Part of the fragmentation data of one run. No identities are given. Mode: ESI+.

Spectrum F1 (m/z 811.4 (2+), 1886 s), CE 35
{"ions": [[666.2, 1549], [679.9, 1959], [680.5, 3501], [722.8, 1006], [723.6, 486], [736.7, 10000], [737.4, 2646], [788.2, 1924], [793.0, 698], [793.9, 418], [801.8, 479], [1065.4, 614], [1066.5, 542], [1164.6, 1174], [1165.5, 1157], [1166.5, 449], [1221.6, 468], [1222.6, 662]]}

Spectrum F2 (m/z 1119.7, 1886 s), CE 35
{"ions": [[387.4, 6108], [625.7, 7065], [664.2, 1665], [765.2, 10000], [875.2, 2288], [1069.0, 3098], [1101.6, 2939]]}

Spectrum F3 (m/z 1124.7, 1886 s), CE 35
{"ions": [[863.5, 236], [994.6, 754], [995.6, 710], [1037.7, 358], [1038.7, 415], [1065.7, 9819], [1066.6, 10000], [1095.6, 338], [1096.8, 401], [1105.6, 2299], [1106.6, 2435]]}

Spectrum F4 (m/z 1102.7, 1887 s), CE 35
{"ions": [[339.2, 848], [485.3, 2330], [486.3, 1550], [487.3, 500], [598.4, 496], [607.2, 762], [647.3, 2817], [648.3, 2937], [665.3, 10000], [666.3, 8892], [891.4, 523], [892.3, 1271], [893.3, 637], [971.5, 644], [1043.5, 933], [1044.5, 2612], [1083.8, 1912], [1084.7, 3508]]}

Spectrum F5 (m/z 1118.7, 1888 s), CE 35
{"ions": [[485.0, 2634], [499.7, 2423], [664.3, 2749], [667.2, 3867], [890.7, 6816], [962.7, 10000], [1100.2, 3687]]}

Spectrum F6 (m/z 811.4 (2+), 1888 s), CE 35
{"ions": [[666.6, 876], [680.2, 4370], [681.0, 1819], [722.7, 1260], [723.5, 586], [727.7, 421], [736.7, 10000], [737.5, 4141], [788.6, 2494], [793.7, 983], [801.8, 468], [1065.5, 491], [1066.4, 827], [1164.6, 947], [1165.6, 1514], [1166.6, 627], [1221.5, 388], [1222.5, 586]]}

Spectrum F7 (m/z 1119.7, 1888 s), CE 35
{"ions": [[409.2, 1133], [667.1, 3010], [777.7, 2225], [795.0, 4863], [935.2, 1687], [962.9, 1458], [1054.5, 10000], [1101.2, 3787], [1101.8, 1554]]}

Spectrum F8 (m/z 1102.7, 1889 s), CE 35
{"ions": [[339.3, 592], [485.3, 2903], [486.3, 1562], [504.3, 664], [607.3, 1306], [608.3, 740], [647.3, 3008], [648.3, 2401], [665.3, 10000], [666.3, 5522], [891.4, 909], [892.4, 1477], [970.4, 504], [971.5, 737], [1043.5, 1177], [1044.4, 1537], [1083.6, 2124], [1084.7, 3303]]}

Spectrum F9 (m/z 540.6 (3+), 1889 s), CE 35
{"ions": [[259.9, 1871], [289.2, 2375], [308.4, 3560], [399.0, 1851], [403.7, 3337], [405.6, 6074], [435.1, 1425], [466.2, 2520], [484.7, 3367], [498.5, 2798], [505.9, 7788], [512.2, 1870], [514.2, 2167], [522.2, 9351], [523.3, 5732], [525.7, 10000], [671.4, 3479], [736.2, 5933]]}

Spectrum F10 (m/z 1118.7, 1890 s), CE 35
{"ions": [[505.6, 2225], [647.1, 5205], [666.4, 1893], [1086.1, 10000], [1100.5, 1064]]}

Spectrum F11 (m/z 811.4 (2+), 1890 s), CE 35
{"ions": [[666.1, 1492], [680.1, 4285], [680.9, 1316], [722.4, 478], [723.1, 1070], [727.7, 413], [736.7, 10000], [737.5, 2354], [788.2, 1694], [793.6, 874], [801.8, 469], [1065.4, 652], [1066.5, 571], [1164.5, 1390], [1165.6, 1238], [1166.6, 478], [1221.6, 550], [1222.7, 535]]}

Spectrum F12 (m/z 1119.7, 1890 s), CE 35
{"ions": [[511.5, 2122], [610.1, 856], [796.4, 4468], [850.4, 1608], [896.2, 1802], [981.2, 4480], [1076.0, 1117], [1084.5, 3381], [1101.9, 10000]]}

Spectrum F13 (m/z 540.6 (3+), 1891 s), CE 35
{"ions": [[234.0, 656], [318.1, 811], [327.4, 1101], [369.1, 1440], [375.2, 1179], [391.3, 1168], [440.3, 2175], [444.1, 802], [474.8, 2114], [490.2, 2434], [509.6, 2190], [522.3, 7983], [523.1, 3184], [524.8, 1720], [527.3, 3008], [736.5, 10000], [739.4, 965], [1222.6, 1377]]}

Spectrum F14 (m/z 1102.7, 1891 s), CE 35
{"ions": [[339.2, 694], [485.3, 2369], [486.2, 1611], [607.4, 1129], [608.4, 613], [632.3, 641], [647.3, 2969], [648.4, 1954], [665.3, 10000], [666.3, 4993], [891.5, 692], [892.4, 1087], [893.3, 778], [971.5, 590], [1043.4, 1293], [1044.4, 1500], [1083.5, 1495], [1084.7, 3210]]}

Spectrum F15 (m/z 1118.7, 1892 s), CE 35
{"ions": [[898.4, 10000], [956.8, 6772], [1060.6, 9248]]}

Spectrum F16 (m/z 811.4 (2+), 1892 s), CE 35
{"ions": [[666.1, 1115], [680.1, 4871], [681.0, 1031], [722.6, 1085], [727.7, 445], [736.6, 10000], [737.4, 1971], [788.1, 2079], [793.3, 679], [794.1, 525], [801.9, 660], [1065.5, 476], [1066.4, 504], [1164.5, 1531], [1165.6, 1154], [1166.6, 493], [1221.6, 573], [1222.6, 423]]}

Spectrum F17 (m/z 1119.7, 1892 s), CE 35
{"ions": [[649.6, 6982], [777.3, 2345], [939.3, 3147], [963.2, 10000], [973.1, 5010], [1101.8, 5391]]}

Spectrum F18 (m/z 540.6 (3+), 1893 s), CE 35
{"ions": [[232.9, 3318], [280.3, 4902], [309.5, 3115], [330.0, 7090], [332.1, 3879], [343.1, 3430], [368.7, 3257], [403.4, 2607], [442.2, 2686], [489.5, 3765], [491.5, 2905], [504.0, 7466], [512.5, 4561], [519.4, 3440], [521.4, 5449], [522.7, 6577], [550.3, 4919], [736.8, 10000]]}

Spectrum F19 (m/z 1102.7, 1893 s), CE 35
{"ions": [[339.2, 788], [485.3, 1726], [486.3, 1785], [504.3, 623], [607.4, 1017], [608.4, 480], [632.5, 458], [647.2, 2375], [648.3, 1959], [665.3, 10000], [666.3, 5347], [891.6, 417], [892.4, 853], [971.5, 446], [1043.4, 1227], [1044.4, 2113], [1083.8, 2075], [1084.7, 3025]]}

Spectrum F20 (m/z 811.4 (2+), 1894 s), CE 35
{"ions": [[666.2, 1198], [667.0, 400], [680.1, 5186], [681.0, 997], [722.7, 1238], [727.8, 523], [736.7, 10000], [737.5, 1682], [787.8, 644], [788.6, 1580], [793.3, 625], [801.7, 654], [1065.5, 699], [1066.5, 556], [1164.6, 1443], [1165.6, 1028], [1221.5, 584], [1222.6, 660]]}

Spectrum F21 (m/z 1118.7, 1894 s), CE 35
{"ions": [[649.5, 4707], [794.9, 5347], [863.7, 5786], [938.2, 10000], [1031.2, 3171]]}

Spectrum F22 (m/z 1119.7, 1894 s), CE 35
{"ions": [[561.3, 10000], [668.4, 7812], [772.6, 5161], [777.4, 5942], [944.7, 6938], [995.8, 8340], [1023.7, 5215]]}

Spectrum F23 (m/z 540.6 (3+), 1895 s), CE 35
{"ions": [[185.3, 992], [327.4, 873], [360.2, 1077], [413.8, 1295], [435.0, 854], [462.7, 654], [471.8, 681], [479.8, 840], [486.1, 1324], [490.1, 2429], [495.3, 1177], [513.2, 629], [519.8, 1304], [522.3, 10000], [523.8, 1659], [524.6, 1621], [526.3, 1143], [680.1, 2266]]}

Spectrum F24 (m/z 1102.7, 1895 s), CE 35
{"ions": [[339.2, 773], [485.4, 2321], [486.3, 2013], [504.3, 563], [607.2, 881], [608.4, 848], [647.2, 3103], [648.3, 2698], [665.2, 9238], [666.3, 10000], [892.7, 1221], [893.5, 1021], [971.4, 1147], [989.4, 810], [1043.3, 576], [1044.3, 3792], [1084.0, 1564], [1084.7, 4199]]}

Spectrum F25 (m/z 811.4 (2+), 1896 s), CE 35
{"ions": [[666.2, 1094], [680.1, 5098], [681.0, 945], [722.7, 1417], [727.8, 395], [736.6, 10000], [737.5, 2061], [788.1, 1853], [793.1, 916], [794.0, 464], [801.8, 436], [1065.5, 496], [1066.4, 482], [1164.6, 1287], [1165.6, 1101], [1166.6, 423], [1221.6, 605], [1222.6, 791]]}

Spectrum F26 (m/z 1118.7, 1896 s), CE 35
{"ions": [[486.5, 5796], [971.4, 10000], [982.3, 3345], [1100.6, 2810]]}

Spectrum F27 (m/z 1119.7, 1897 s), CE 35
{"ions": [[543.3, 1153], [613.0, 1659], [687.7, 1562], [794.3, 1862], [829.3, 1859], [896.5, 1053], [910.8, 1189], [1061.8, 1500], [1075.9, 3557], [1089.7, 2014], [1090.7, 3523], [1098.5, 10000]]}

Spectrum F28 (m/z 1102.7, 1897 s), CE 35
{"ions": [[339.2, 679], [485.3, 2097], [486.3, 1903], [607.3, 919], [608.4, 1006], [647.3, 3108], [648.3, 3047], [665.3, 10000], [666.3, 7856], [892.5, 1234], [893.2, 661], [971.6, 1288], [989.4, 555], [1043.5, 987], [1044.4, 2040], [1074.6, 771], [1083.6, 1433], [1084.6, 4822]]}

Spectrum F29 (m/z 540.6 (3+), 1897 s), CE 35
{"ions": [[170.0, 323], [463.0, 226], [475.2, 540], [483.8, 327], [489.4, 337], [490.3, 386], [491.3, 956], [495.0, 219], [498.1, 558], [509.8, 1209], [513.4, 300], [518.8, 493], [522.5, 853], [525.9, 270], [675.3, 309], [680.3, 435], [736.6, 10000], [737.3, 230]]}

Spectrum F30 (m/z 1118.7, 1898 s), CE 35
{"ions": [[649.3, 2847], [795.3, 4753], [820.3, 10000], [1091.8, 2114], [1100.9, 2839]]}
